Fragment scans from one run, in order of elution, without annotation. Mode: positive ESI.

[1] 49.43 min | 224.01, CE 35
178.05 : 4% / 182.95 : 100% / 193.06 : 4% / 200.74 : 9% / 207.21 : 28% / 214.76 : 4%

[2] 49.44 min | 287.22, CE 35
184.89 : 33% / 217.34 : 56% / 241.31 : 71% / 256.01 : 100%

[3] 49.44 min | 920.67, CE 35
890.20 : 100%

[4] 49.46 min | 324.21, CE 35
268.15 : 100%

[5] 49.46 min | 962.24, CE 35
566.45 : 100% / 656.27 : 48% / 854.07 : 49% / 883.29 : 70%

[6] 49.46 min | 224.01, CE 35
154.33 : 9% / 164.05 : 8% / 182.92 : 100% / 200.78 : 18% / 205.85 : 9% / 207.11 : 35%

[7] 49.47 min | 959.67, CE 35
720.99 : 52% / 859.45 : 100% / 921.53 : 25%

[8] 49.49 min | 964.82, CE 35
286.81 : 63% / 854.60 : 100%

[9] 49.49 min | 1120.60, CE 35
499.36 : 100% / 989.92 : 100%

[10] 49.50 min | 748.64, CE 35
395.34 : 48% / 558.33 : 90% / 652.55 : 100%

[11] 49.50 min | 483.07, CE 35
193.26 : 7% / 261.06 : 12% / 325.33 : 13% / 365.19 : 17% / 370.33 : 31% / 410.22 : 29% / 438.93 : 29% / 447.13 : 25% / 465.17 : 100%

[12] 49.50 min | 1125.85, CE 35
502.98 : 100%

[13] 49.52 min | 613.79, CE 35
222.12 : 68% / 265.16 : 40% / 309.13 : 51% / 351.49 : 24% / 397.36 : 33% / 460.91 : 36% / 519.70 : 27% / 551.02 : 45% / 559.40 : 21% / 561.91 : 27% / 568.04 : 78% / 586.52 : 23% / 595.19 : 100% / 598.99 : 58% / 604.69 : 46%

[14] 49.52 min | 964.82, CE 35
799.58 : 89% / 838.54 : 100% / 911.04 : 54%

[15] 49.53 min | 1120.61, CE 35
514.00 : 35% / 551.12 : 100% / 1120.58 : 55%

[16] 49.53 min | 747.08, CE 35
488.16 : 10% / 581.10 : 9% / 656.95 : 24% / 729.40 : 100%

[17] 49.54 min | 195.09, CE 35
88.97 : 4% / 123.13 : 3% / 133.01 : 28% / 138.07 : 100% / 138.86 : 6% / 153.93 : 34% / 159.07 : 7% / 174.49 : 6% / 177.00 : 45%

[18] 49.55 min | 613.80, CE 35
247.98 : 38% / 265.18 : 84% / 352.34 : 55% / 431.26 : 100% / 538.28 : 100% / 567.97 : 38% / 592.85 : 87% / 595.06 : 68% / 605.33 : 49%

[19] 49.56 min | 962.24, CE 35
324.67 : 40% / 493.84 : 8% / 697.24 : 100% / 741.56 : 65%

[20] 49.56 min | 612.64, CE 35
526.71 : 23% / 560.00 : 100% / 566.09 : 20%

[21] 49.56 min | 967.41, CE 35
780.37 : 12% / 887.45 : 100% / 948.64 : 20%

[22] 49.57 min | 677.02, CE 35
489.21 : 74% / 624.07 : 67% / 658.44 : 100%

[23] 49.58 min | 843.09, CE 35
554.25 : 64% / 690.59 : 21% / 749.85 : 43% / 824.59 : 100%

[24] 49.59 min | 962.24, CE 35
743.53 : 100%

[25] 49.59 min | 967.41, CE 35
564.98 : 21% / 651.70 : 46% / 692.04 : 63% / 812.76 : 46% / 931.14 : 20% / 967.80 : 100%

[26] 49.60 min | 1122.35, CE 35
431.80 : 14% / 485.19 : 56% / 502.25 : 10% / 536.25 : 15% / 543.18 : 25% / 584.27 : 8% / 654.79 : 6% / 666.00 : 33% / 778.07 : 40% / 890.06 : 18% / 990.18 : 100% / 991.17 : 95% / 1113.51 : 38% / 1122.06 : 38%

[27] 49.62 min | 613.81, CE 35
199.03 : 38% / 293.70 : 80% / 338.00 : 38% / 399.29 : 90% / 483.92 : 51% / 507.10 : 52% / 590.74 : 100% / 596.46 : 78%

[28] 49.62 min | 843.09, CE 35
332.97 : 49% / 643.71 : 79% / 730.73 : 24% / 798.60 : 100%

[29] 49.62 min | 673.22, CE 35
304.36 : 34% / 314.88 : 20% / 538.99 : 48% / 612.07 : 92% / 627.30 : 36% / 655.00 : 46% / 663.40 : 100% / 664.77 : 37%

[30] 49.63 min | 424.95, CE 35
140.63 : 44% / 175.08 : 26% / 225.26 : 88% / 227.19 : 46% / 271.11 : 23% / 334.93 : 80% / 365.53 : 26% / 381.03 : 42% / 389.35 : 53% / 393.46 : 100% / 406.11 : 34% / 407.25 : 32%

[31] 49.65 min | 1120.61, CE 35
970.03 : 39% / 990.05 : 100%

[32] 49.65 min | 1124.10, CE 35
331.59 : 47% / 811.02 : 79% / 1124.37 : 100%

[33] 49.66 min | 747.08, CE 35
717.66 : 52% / 729.05 : 28% / 742.47 : 100%

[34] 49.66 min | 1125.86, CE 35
665.63 : 36% / 1110.84 : 93% / 1116.61 : 100%

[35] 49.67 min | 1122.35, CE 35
573.94 : 5% / 667.12 : 37% / 778.01 : 11% / 789.99 : 16% / 990.08 : 100% / 990.97 : 9%

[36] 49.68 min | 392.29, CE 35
148.95 : 100% / 149.94 : 35% / 151.08 : 10% / 228.46 : 6% / 261.55 : 88% / 279.12 : 32% / 280.10 : 20% / 293.07 : 5% / 308.84 : 31% / 321.33 : 5% / 327.21 : 4% / 329.11 : 4% / 342.90 : 12% / 356.36 : 4% / 356.99 : 12% / 361.09 : 21% / 364.10 : 14% / 374.06 : 16%

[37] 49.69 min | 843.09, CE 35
675.18 : 100% / 712.43 : 34%

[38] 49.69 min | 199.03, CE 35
78.98 : 9% / 83.09 : 20% / 84.91 : 11% / 95.22 : 19% / 96.82 : 43% / 98.03 : 19% / 98.91 : 8% / 106.89 : 13% / 110.98 : 14% / 111.99 : 10% / 114.00 : 13% / 120.91 : 24% / 125.19 : 14% / 142.05 : 9% / 156.29 : 9% / 157.99 : 99% / 163.19 : 14% / 181.02 : 100%

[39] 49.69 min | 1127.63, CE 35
412.77 : 29% / 1012.87 : 100%

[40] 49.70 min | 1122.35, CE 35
504.55 : 23% / 566.35 : 36% / 766.03 : 41% / 858.28 : 12% / 878.29 : 21% / 891.32 : 20% / 989.95 : 68% / 990.74 : 41% / 1122.10 : 100%

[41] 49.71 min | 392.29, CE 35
126.90 : 15% / 137.03 : 14% / 148.92 : 96% / 150.02 : 100% / 166.91 : 40% / 215.09 : 19% / 234.45 : 47% / 251.39 : 20% / 260.75 : 13% / 261.57 : 25% / 263.50 : 17% / 279.07 : 64% / 279.90 : 24% / 352.13 : 42% / 356.93 : 16% / 357.71 : 53% / 374.80 : 33% / 382.81 : 14%

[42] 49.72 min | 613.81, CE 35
213.46 : 17% / 370.48 : 74% / 567.13 : 100%

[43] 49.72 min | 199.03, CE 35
70.88 : 10% / 71.94 : 12% / 78.84 : 20% / 79.97 : 17% / 83.14 : 13% / 93.09 : 25% / 95.00 : 21% / 96.35 : 16% / 99.78 : 31% / 106.98 : 14% / 110.99 : 20% / 121.01 : 11% / 140.93 : 22% / 142.01 : 12% / 157.92 : 100% / 162.62 : 32% / 171.04 : 16% / 181.06 : 82%

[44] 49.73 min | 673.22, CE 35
367.51 : 18% / 407.33 : 53% / 490.61 : 47% / 520.96 : 36% / 523.06 : 36% / 565.23 : 15% / 654.80 : 100%

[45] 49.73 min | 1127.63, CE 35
416.51 : 39% / 721.61 : 27% / 872.25 : 71% / 970.16 : 100% / 1060.34 : 55% / 1091.20 : 45%

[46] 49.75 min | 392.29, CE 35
145.07 : 12% / 148.92 : 100% / 150.03 : 35% / 166.79 : 15% / 167.96 : 49% / 169.01 : 17% / 177.11 : 19% / 259.79 : 12% / 261.33 : 63% / 278.56 : 23% / 279.74 : 51% / 287.22 : 15% / 325.30 : 36% / 348.32 : 17% / 357.01 : 22% / 361.24 : 14% / 374.38 : 39% / 383.30 : 16%

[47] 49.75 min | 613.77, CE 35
461.56 : 49% / 552.26 : 100% / 572.26 : 21% / 595.23 : 19%

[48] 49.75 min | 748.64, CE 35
311.30 : 37% / 553.90 : 17% / 624.53 : 100%

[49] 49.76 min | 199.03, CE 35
68.71 : 5% / 71.87 : 10% / 83.25 : 24% / 85.94 : 13% / 99.23 : 16% / 100.04 : 9% / 106.99 : 11% / 108.07 : 13% / 121.32 : 34% / 124.44 : 18% / 125.14 : 11% / 127.74 : 13% / 136.22 : 14% / 140.75 : 16% / 142.17 : 5% / 155.75 : 13% / 157.98 : 72% / 180.99 : 100%

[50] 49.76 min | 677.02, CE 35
287.68 : 69% / 659.10 : 100%

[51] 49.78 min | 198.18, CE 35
68.89 : 48% / 78.99 : 37% / 82.99 : 74% / 93.01 : 33% / 94.88 : 24% / 96.94 : 90% / 107.10 : 87% / 110.13 : 22% / 110.94 : 33% / 114.04 : 100% / 120.96 : 73% / 128.28 : 19% / 135.10 : 48% / 139.02 : 18% / 155.90 : 38% / 156.90 : 64% / 180.05 : 23% / 186.52 : 44%

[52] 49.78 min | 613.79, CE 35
252.84 : 26% / 455.23 : 100% / 481.37 : 97% / 534.05 : 48% / 567.44 : 13% / 573.18 : 63% / 578.28 : 18% / 613.92 : 45%

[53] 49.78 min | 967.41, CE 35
698.55 : 67% / 748.58 : 100% / 923.87 : 53% / 931.52 : 31%

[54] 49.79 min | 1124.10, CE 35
1080.86 : 100%

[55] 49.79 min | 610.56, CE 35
268.06 : 81% / 281.50 : 63% / 313.15 : 45% / 355.19 : 98% / 359.47 : 36% / 494.60 : 33% / 530.41 : 29% / 536.79 : 24% / 541.80 : 40% / 554.75 : 100% / 563.99 : 29% / 575.30 : 45% / 590.78 : 81% / 593.54 : 33% / 610.42 : 38%

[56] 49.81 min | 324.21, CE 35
268.24 : 100%

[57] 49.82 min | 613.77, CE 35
265.34 : 100% / 287.22 : 83% / 397.74 : 78% / 415.16 : 32% / 532.22 : 94% / 553.11 : 63%

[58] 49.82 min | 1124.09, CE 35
867.74 : 69% / 953.95 : 100%

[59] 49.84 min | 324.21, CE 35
212.25 : 4% / 268.19 : 100%

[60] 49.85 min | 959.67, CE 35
259.05 : 61% / 882.64 : 100% / 913.84 : 22% / 934.61 : 35%

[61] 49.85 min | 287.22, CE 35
151.47 : 52% / 162.86 : 25% / 178.06 : 12% / 199.21 : 19% / 251.43 : 11% / 255.17 : 15% / 269.15 : 100% / 270.11 : 35%

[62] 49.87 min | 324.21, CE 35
268.24 : 100%

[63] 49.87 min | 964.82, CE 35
521.41 : 84% / 902.20 : 100% / 918.46 : 38% / 934.03 : 49% / 941.58 : 80%

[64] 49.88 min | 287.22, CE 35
199.08 : 38% / 225.01 : 10% / 241.91 : 22% / 244.12 : 18% / 246.09 : 15% / 269.22 : 100% / 269.96 : 44%

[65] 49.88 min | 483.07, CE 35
183.90 : 8% / 212.12 : 29% / 309.05 : 34% / 414.03 : 17% / 436.17 : 36% / 437.33 : 27% / 440.06 : 7% / 456.00 : 32% / 459.37 : 30% / 465.24 : 100%

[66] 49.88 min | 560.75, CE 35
442.32 : 23% / 475.62 : 44% / 531.19 : 65% / 541.07 : 71% / 543.48 : 100%

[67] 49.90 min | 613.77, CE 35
319.34 : 26% / 523.02 : 28% / 567.98 : 63% / 600.71 : 100%

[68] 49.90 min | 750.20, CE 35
450.79 : 100% / 735.73 : 56%

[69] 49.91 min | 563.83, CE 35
312.46 : 8% / 326.65 : 47% / 377.31 : 10% / 467.92 : 20% / 474.87 : 36% / 490.43 : 7% / 520.15 : 35% / 522.80 : 14% / 545.28 : 100% / 545.99 : 24% / 547.39 : 9%

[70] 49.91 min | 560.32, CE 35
150.50 : 9% / 321.27 : 24% / 364.42 : 17% / 428.02 : 32% / 442.16 : 43% / 471.99 : 19% / 480.60 : 15% / 485.05 : 23% / 490.59 : 27% / 499.85 : 56% / 510.39 : 55% / 519.19 : 100% / 536.96 : 21% / 542.00 : 32%

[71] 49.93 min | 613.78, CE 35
221.34 : 14% / 396.80 : 12% / 442.20 : 100% / 455.66 : 22% / 595.20 : 92%

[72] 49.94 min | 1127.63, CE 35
512.24 : 28% / 561.03 : 10% / 753.74 : 8% / 1077.53 : 27% / 1089.64 : 100%

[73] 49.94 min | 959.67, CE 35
409.49 : 100% / 920.99 : 57%

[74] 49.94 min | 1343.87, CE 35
1084.84 : 26% / 1215.10 : 100% / 1316.21 : 75%

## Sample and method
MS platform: LTQ-FT (Thermo Fisher Scientific)
Run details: blank or medium control
Title: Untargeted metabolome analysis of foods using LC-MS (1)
